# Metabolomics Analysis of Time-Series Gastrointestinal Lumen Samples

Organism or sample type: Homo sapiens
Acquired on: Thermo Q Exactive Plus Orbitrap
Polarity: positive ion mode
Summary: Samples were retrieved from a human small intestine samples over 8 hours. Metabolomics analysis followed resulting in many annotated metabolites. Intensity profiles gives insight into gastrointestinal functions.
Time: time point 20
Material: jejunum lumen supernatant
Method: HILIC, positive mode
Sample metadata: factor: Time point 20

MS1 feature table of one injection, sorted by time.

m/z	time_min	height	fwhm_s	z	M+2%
468.3096	5.69	1.9e6	2	1	-
312.1311	5.69	1.9e6	3	1	-
431.3853	5.69	4.6e5	41	-	-
160.2011	5.69	4.3e5	3	-	-
180.0883	5.69	3.3e5	2	-	-
494.3605	5.69	2.1e5	2	1	-
472.3047	5.69	2.0e5	8	-	-
279.1711	5.70	1.2e6	3	1	-
247.1447	5.72	5.0e5	3	-	-
74.0966	5.72	1.9e6	5	-	-
214.0320	5.73	6.0e5	14	-	-
574.3606	5.73	1.9e5	3	-	-
509.3601	5.74	1.5e6	4	1	-
601.3901	5.74	5.3e5	2	1	-
578.3135	5.74	4.8e5	2	1	-
538.3209	5.74	3.8e5	2	1	-
522.3552	5.74	2.8e5	4	-	-
573.3583	5.74	2.3e5	2	-	-
132.1022	5.74	2.2e5	4	-	-
486.2838	5.75	5.9e5	5	-	-
77.0387	5.75	1.5e6	4	-	-
61.0400	5.76	4.3e5	27	-	-
110.0604	5.76	3.2e5	6	-	-
481.3280	5.77	1.1e6	3	-	-
214.1493	5.77	6.4e5	6	-	-
531.3112	5.77	4.1e5	2	1	-
446.2914	5.77	3.7e5	3	1	-
508.3397	5.77	3.1e5	4	-	-
528.3005	5.77	2.9e5	4	1	-
487.2871	5.77	2.0e5	5	-	-
502.2576	5.77	2.0e5	4	-	-
462.3226	5.77	6.0e5	3	1	-
525.3914	5.77	1.6e5	4	1	-
301.1533	5.78	2.8e5	2	-	-
502.3153	5.78	1.9e5	2	-	-
120.0811	5.78	1.7e5	2	-	-
77.0387	5.79	1.8e6	4	-	-
480.3334	5.79	4.3e5	4	-	-
90.0916	5.79	8.3e5	2	-	-
440.2783	5.79	1.6e5	2	-	-
85.1324	5.80	9.1e5	3	-	-
581.2943	5.81	2.1e6	3	1	-
501.3370	5.81	1.1e6	2	1	-
483.3268	5.81	5.0e5	2	1	-
488.2818	5.81	4.5e5	3	1	-
482.3263	5.81	4.2e5	3	-	-
484.3109	5.81	3.3e5	2	1	-
60.0578	5.81	1.8e5	16	-	-
466.3179	5.82	5.4e5	3	1	-
579.2785	5.82	4.2e5	2	1	-
214.0292	5.82	3.5e5	3	-	-
511.3760	5.82	3.3e5	2	1	-
430.2964	5.82	2.2e5	3	1	-
609.3263	5.82	2.2e5	2	1	-
142.9967	5.82	1.7e5	29	-	-
533.3461	5.83	4.3e5	3	1	-
480.3100	5.83	3.2e5	2	1	-
497.2749	5.83	6.3e5	3	1	-
203.0155	5.83	2.0e5	4	-	-
181.0337	5.83	2.0e5	4	-	-
513.2488	5.83	2.0e5	2	-	-
468.3094	5.84	1.8e5	2	-	-
144.9826	5.85	1.7e6	27	-	-
60.0448	5.85	9.4e5	6	1	-
77.0903	5.85	2.0e5	2	-	-
259.1048	5.86	2.1e5	3	-	-
488.2765	5.86	6.5e5	2	1	-
60.0641	5.86	4.8e5	7	-	-
127.1233	5.86	4.3e5	1	1	-
100.0508	5.86	4.0e5	3	-	-
214.0678	5.86	2.0e5	5	-	-
232.1550	5.87	1.8e6	4	1	-
498.2906	5.87	3.4e5	2	-	-
454.2941	5.87	2.8e5	2	-	-
127.1234	5.88	7.3e5	3	1	-
480.2792	5.88	1.6e5	3	1	-
84.0810	5.89	8.4e5	7	1	-
118.0865	5.89	7.5e5	5	-	-
591.3693	5.89	2.5e5	3	-	-
130.0979	5.89	2.3e5	3	-	-
74.0966	5.90	2.2e6	10	-	-
102.1280	5.90	1.1e6	16	-	-
554.3929	5.90	8.7e5	2	1	-
313.1556	5.90	5.0e5	3	1	-
111.0920	5.90	5.0e5	56	-	-
119.0688	5.90	3.3e5	43	-	-
612.4459	5.90	3.0e5	2	1	-
561.3591	5.90	2.4e5	3	-	-
444.3808	5.91	1.9e5	35	-	-
166.0728	5.92	7.3e5	3	1	-
214.0307	5.92	5.4e5	4	-	-
356.1687	5.92	2.5e5	3	-	-
320.0975	5.92	2.3e5	3	-	-
342.1531	5.92	2.1e5	3	-	-
344.2554	5.92	8.0e5	4	1	-
167.0569	5.92	2.7e5	3	-	-
402.3086	5.92	1.7e5	4	-	-
60.0448	5.93	9.0e5	5	1	-
214.1464	5.94	6.9e5	11	1	-
214.1161	5.94	1.7e5	8	-	-
118.0865	5.94	8.8e5	3	-	-
214.0361	5.94	4.0e5	4	-	-
77.0387	5.95	1.8e6	10	1	-
528.3770	5.95	9.6e5	2	1	-
101.0793	5.95	5.0e5	7	-	-
95.0494	5.95	4.9e5	4	1	-
481.4012	5.95	3.4e5	2	1	-
113.1076	5.95	3.0e5	24	-	-
223.9887	5.95	2.1e5	27	-	-
462.2862	5.95	1.7e5	2	-	-
277.1193	5.95	1.6e5	3	-	-
573.4360	5.95	1.6e5	2	-	-
118.0869	5.96	7.7e5	3	-	-
586.4304	5.96	3.1e5	2	1	-
88.1123	5.97	9.0e5	9	-	-
112.0509	5.98	2.3e5	3	-	-
60.0641	5.99	4.5e5	2	-	-
488.2996	6.00	1.2e6	3	1	-
511.3758	6.00	9.9e5	3	1	-
448.3071	6.00	7.5e5	3	1	-
483.3443	6.00	4.8e5	3	1	-
430.2963	6.00	4.3e5	3	1	-
504.2739	6.00	3.2e5	3	-	-
140.1557	6.00	3.1e5	3	-	-
268.0089	6.00	2.8e5	7	-	-
524.3711	6.00	1.6e5	2	-	-
134.1179	6.00	3.6e5	3	-	-
346.2235	6.00	2.2e5	3	-	-
510.3550	6.00	1.9e5	4	-	-
514.2847	6.01	8.0e5	3	1	-
531.3113	6.01	6.4e5	3	1	-
441.3084	6.01	4.7e5	2	1	-
60.0642	6.01	4.4e5	5	-	-
536.2671	6.01	2.1e5	2	-	-
701.3738	6.02	4.2e5	2	1	-
696.4180	6.02	3.0e5	2	1	-
77.0387	6.03	1.6e6	3	-	-
60.0448	6.03	9.1e5	3	-	-
95.0494	6.03	4.0e5	8	-	-
84.0810	6.03	4.0e5	15	-	-
74.0602	6.03	2.4e5	4	-	-
252.0347	6.04	1.2e6	8	-	-
111.0920	6.04	6.2e5	2	-	-
274.0167	6.04	3.5e5	14	-	-
539.0392	6.04	1.6e5	8	-	-
61.0400	6.05	3.7e5	3	-	-
214.1126	6.05	1.8e5	9	-	-
60.0448	6.05	9.6e5	3	-	-
77.0387	6.06	1.6e6	3	-	-
102.1280	6.07	9.3e5	3	-	-
304.1876	6.07	8.7e5	2	1	-
111.0920	6.07	6.6e5	2	-	-
362.2409	6.07	4.7e5	2	-	-
452.2784	6.07	4.5e5	3	1	-
61.0400	6.07	3.6e5	12	-	-
326.1696	6.07	2.6e5	2	-	-
147.0768	6.07	2.4e5	2	-	-
349.2456	6.07	2.0e5	2	-	-
130.0615	6.07	1.9e5	3	-	-
133.0802	6.07	1.9e5	3	1	-
595.3040	6.07	1.8e5	2	-	-
303.0750	6.07	1.7e5	3	-	-
430.2964	6.08	1.9e6	3	1	-
528.2641	6.08	1.4e6	2	1	-
310.1770	6.08	1.2e6	3	1	-
309.1566	6.08	5.4e5	3	1	-
186.1131	6.08	5.4e5	3	-	-
323.1723	6.08	5.2e5	3	-	-
287.1011	6.08	4.6e5	3	1	-
545.2908	6.08	4.0e5	2	1	-
130.0503	6.08	2.4e5	2	-	-
475.3545	6.08	1.6e5	2	-	-
572.2280	6.08	1.6e5	2	-	-
88.1123	6.09	8.1e5	5	-	-
115.1233	6.09	2.8e5	41	-	-
60.0641	6.09	4.8e5	5	-	-
214.0998	6.10	9.8e5	19	-	-
60.0448	6.10	7.7e5	4	-	-
112.0508	6.10	3.0e5	1	-	-
214.0365	6.10	2.7e5	3	-	-
77.0387	6.11	1.5e6	2	-	-
182.0679	6.11	5.3e5	3	-	-
415.2922	6.11	2.6e5	2	-	-
72.0810	6.11	2.5e5	36	-	-
492.1880	6.11	2.2e5	4	1	-
259.1482	6.11	4.7e5	42	-	-
183.0519	6.11	1.8e5	2	-	-
102.1280	6.12	9.8e5	10	-	-
235.1197	6.12	2.7e5	3	-	-
129.0774	6.12	1.7e5	11	-	-
112.0508	6.12	1.4e6	3	1	-
228.0984	6.12	3.6e5	3	-	-
488.2997	6.12	3.5e5	3	-	-
214.1552	6.12	3.0e5	2	-	-
286.1519	6.12	2.2e5	3	-	-
484.2920	6.12	1.9e5	2	-	-
160.1337	6.13	2.5e5	3	-	-
78.0422	6.13	1.6e5	3	-	-
547.3427	6.15	1.3e6	2	1	-
118.0866	6.15	1.0e6	15	-	-
530.3163	6.15	5.2e5	3	1	-
512.3057	6.15	3.4e5	2	-	-
552.2980	6.15	2.3e5	2	1	-
575.3744	6.15	2.0e5	3	-	-
161.0925	6.15	2.0e5	3	-	-
494.2947	6.15	1.9e5	3	-	-
88.1123	6.16	7.6e5	7	1	-
154.0979	6.16	2.8e5	2	-	-
318.1821	6.16	2.0e6	3	1	-
533.3270	6.16	1.6e6	2	1	-
516.3004	6.16	7.5e5	2	1	-
538.2824	6.16	5.1e5	2	1	-
498.2899	6.16	4.0e5	2	1	-
561.3584	6.16	2.7e5	2	1	-
340.1642	6.16	2.5e5	3	-	-
382.2014	6.16	2.1e5	7	-	-
480.2787	6.16	1.9e5	2	1	-
376.2355	6.16	1.9e5	2	-	-
356.1381	6.16	1.9e5	2	-	-
337.1437	6.16	1.6e5	18	-	-
83.0606	6.17	2.0e6	3	-	-
334.2134	6.17	3.0e5	2	-	-
159.1496	6.18	2.1e5	2	-	-
60.0448	6.19	7.5e5	7	-	-
92.0371	6.19	2.2e5	2	-	-
75.1000	6.19	1.7e5	21	-	-
135.1019	6.20	5.8e5	21	1	-
267.1687	6.20	5.5e5	4	-	-
106.0866	6.20	5.4e5	4	-	-
214.1453	6.21	5.6e5	8	-	-
303.2401	6.21	5.2e5	3	1	-
512.2872	6.21	4.9e5	2	1	-
289.2245	6.21	3.2e5	4	-	-
86.0966	6.21	1.9e5	3	-	-
414.3016	6.22	8.5e5	3	1	-
342.2398	6.22	5.1e5	3	1	-
113.1076	6.22	5.0e5	17	-	-
235.1295	6.22	3.2e5	2	-	-
512.2685	6.22	2.3e5	2	1	-
482.3121	6.22	2.1e5	3	-	-
265.1779	6.23	9.1e5	15	1	-
265.1556	6.23	1.5e6	3	1	-
111.0920	6.23	7.9e5	11	1	-
599.4145	6.23	4.7e5	2	1	-
160.0973	6.23	3.0e5	3	-	-
214.0289	6.23	2.0e5	3	-	-
103.9558	6.23	1.8e5	5	-	-
488.2998	6.24	2.0e6	3	1	-
445.3041	6.24	1.9e5	2	-	-
710.4973	6.25	1.4e6	2	1	-
513.3819	6.25	7.1e5	2	-	-
504.2735	6.25	6.9e5	2	1	-
730.4659	6.25	5.5e5	2	1	-
415.2927	6.25	3.8e5	3	-	-
780.4309	6.25	2.2e5	2	-	-
142.0043	6.25	2.0e5	2	-	-
214.1492	6.25	6.0e5	10	-	-
77.0387	6.26	1.8e6	11	-	-
79.0544	6.26	2.9e5	4	-	-
95.0858	6.26	2.4e5	5	-	-
185.1331	6.26	2.2e5	4	-	-
81.0701	6.26	2.0e5	5	-	-
120.8363	6.27	1.1e6	3	-	-
169.1016	6.27	7.7e5	3	-	-
121.0845	6.27	5.0e5	3	-	-
167.0860	6.27	5.0e5	3	-	-
156.0938	6.27	4.6e5	3	-	-
181.1017	6.27	4.5e5	4	-	-
319.2431	6.27	4.4e5	2	-	-
112.3253	6.27	4.2e5	3	-	-
199.1487	6.27	4.1e5	3	-	-
153.0703	6.27	4.1e5	4	-	-
133.1015	6.27	4.0e5	4	-	-
211.1487	6.27	3.7e5	3	-	-
103.0693	6.27	3.6e5	3	-	-
107.0858	6.27	3.3e5	3	-	-
91.0545	6.28	2.0e6	3	-	-
120.8335	6.28	1.9e6	3	-	-
105.0702	6.28	1.7e6	3	-	-
116.8277	6.28	1.6e6	3	-	-
112.0744	6.28	1.5e6	3	-	-
115.0545	6.28	1.5e6	3	-	-
155.0859	6.28	1.1e6	3	-	-
107.5718	6.28	1.1e6	3	-	-
129.0702	6.28	1.0e6	3	-	-
119.0858	6.28	1.0e6	2	-	-
157.1016	6.28	9.7e5	3	-	-
209.1330	6.28	9.6e5	4	-	-
112.0769	6.28	9.2e5	3	-	-
145.1015	6.28	8.2e5	3	-	-
179.0860	6.28	6.8e5	3	-	-
165.0703	6.28	6.6e5	3	-	-
107.5741	6.28	6.4e5	3	-	-
159.1173	6.28	5.4e5	3	-	-
107.8228	6.28	2.8e5	3	-	-
103.0712	6.28	2.1e5	3	-	-
107.8248	6.28	2.1e5	3	-	-
118.6769	6.28	1.8e5	2	-	-
128.0623	6.29	1.9e6	3	1	-
141.0702	6.29	1.2e6	4	-	-
143.0860	6.29	1.2e6	3	-	-
116.8304	6.29	9.6e5	3	-	-
142.0781	6.29	9.1e5	4	-	-
131.0859	6.29	7.2e5	3	-	-
183.1175	6.29	7.1e5	3	-	-
171.1172	6.29	5.1e5	3	-	-
117.0702	6.29	4.9e5	3	-	-
227.1437	6.29	4.6e5	3	-	-
533.0976	6.29	4.3e5	2	-	-
463.5585	6.29	4.2e5	4	-	-
112.3275	6.29	2.8e5	3	-	-
116.0623	6.29	2.7e5	4	-	-
117.0787	6.29	2.2e5	2	-	-
133.3291	6.29	1.5e6	3	-	-
133.3323	6.29	1.0e6	3	-	-
133.5800	6.29	5.5e5	3	-	-
574.3538	6.29	4.4e5	1	-	-
121.0870	6.29	3.2e5	4	-	-
304.1754	6.29	2.3e5	5	-	-
560.3389	6.29	2.2e5	3	-	-
229.1188	6.30	4.8e5	5	-	-
561.3582	6.31	1.0e6	3	1	-
228.1968	6.32	2.8e5	32	-	-
84.0810	6.32	2.0e5	11	-	-
111.0920	6.33	9.1e5	3	-	-
60.0641	6.33	3.2e5	2	-	-
415.2928	6.33	2.4e5	2	-	-
226.1810	6.33	2.2e5	3	-	-
122.0968	6.34	2.2e6	5	-	-
83.0606	6.34	1.7e6	3	-	-
214.1023	6.34	9.9e5	36	-	-
464.3023	6.34	2.0e5	2	-	-
78.0422	6.34	1.6e5	2	-	-
488.2997	6.35	2.0e6	8	1	6
279.1712	6.35	1.4e6	3	1	-
513.3818	6.35	1.1e6	6	-	-
744.4813	6.35	1.0e6	3	1	-
504.2736	6.35	7.6e5	4	1	-
531.3112	6.35	6.3e5	2	-	-
497.3598	6.35	3.2e5	9	-	-
89.0599	6.35	1.7e5	34	-	-
103.9559	6.35	1.6e5	2	-	-
60.0641	6.35	4.0e5	10	-	-
605.4009	6.35	3.7e5	3	1	-
141.0872	6.36	1.7e6	3	1	-
139.0841	6.36	7.4e5	3	-	-
137.0715	6.36	3.9e5	3	-	-
96.0763	6.36	3.1e5	3	-	-
139.6335	6.36	1.9e5	2	-	-
123.1001	6.36	1.9e5	23	-	-
116.1437	6.36	1.8e5	3	-	-
163.1333	6.37	1.0e6	86	-	-
318.1822	6.37	5.5e5	2	-	-
97.0842	6.37	4.1e5	3	-	-
304.1807	6.37	1.8e5	2	-	-
783.4918	6.37	1.7e5	2	-	-
265.1779	6.38	7.9e5	17	-	-
88.1123	6.38	7.1e5	12	-	-
214.0328	6.38	6.7e5	9	-	-
105.0450	6.38	2.3e5	22	-	-
192.1390	6.38	1.6e5	4	-	-
449.3379	6.38	6.7e5	2	1	-
214.1093	6.38	3.1e5	6	-	-
173.1402	6.38	2.4e5	3	-	-
433.2457	6.38	1.9e5	6	-	-
113.1076	6.39	7.1e5	7	-	-
530.2799	6.39	5.3e5	3	1	-
454.2940	6.39	3.7e5	3	-	-
446.2911	6.39	3.0e5	4	-	-
450.3229	6.39	2.6e5	4	1	-
477.3700	6.39	2.3e5	2	-	-
330.2398	6.39	2.0e5	3	-	-
111.0920	6.40	9.8e5	4	-	-
509.3600	6.40	9.7e5	3	-	-
481.3286	6.40	5.8e5	3	1	-
101.0793	6.41	5.5e5	18	-	-
142.1594	6.41	1.8e5	38	-	-
141.0935	6.42	1.9e6	2	-	-
734.3991	6.42	2.0e5	2	1	-
137.0462	6.42	2.2e6	3	1	-
269.0889	6.42	1.3e6	3	1	-
314.1469	6.42	3.5e5	4	-	-
759.2893	6.43	7.4e5	3	1	18
145.1340	6.43	5.2e5	2	-	-
519.3115	6.43	2.8e5	2	-	-
291.0709	6.43	2.8e5	3	-	-
122.0968	6.44	1.8e6	19	-	-
781.2718	6.44	2.4e5	2	1	-
326.1470	6.45	3.0e5	3	-	-
382.2013	6.45	2.2e5	8	1	-
118.0865	6.46	1.4e6	10	-	-
263.1433	6.46	1.0e6	3	1	-
214.1466	6.46	6.4e5	6	1	-
95.0494	6.46	4.8e5	41	-	-
510.2817	6.46	2.0e5	14	-	-
144.9826	6.46	1.3e6	32	-	-
102.1280	6.46	9.9e5	14	-	-
464.2841	6.46	4.6e5	2	1	-
482.2949	6.46	2.7e5	2	1	-
495.3806	6.46	2.6e5	9	1	-
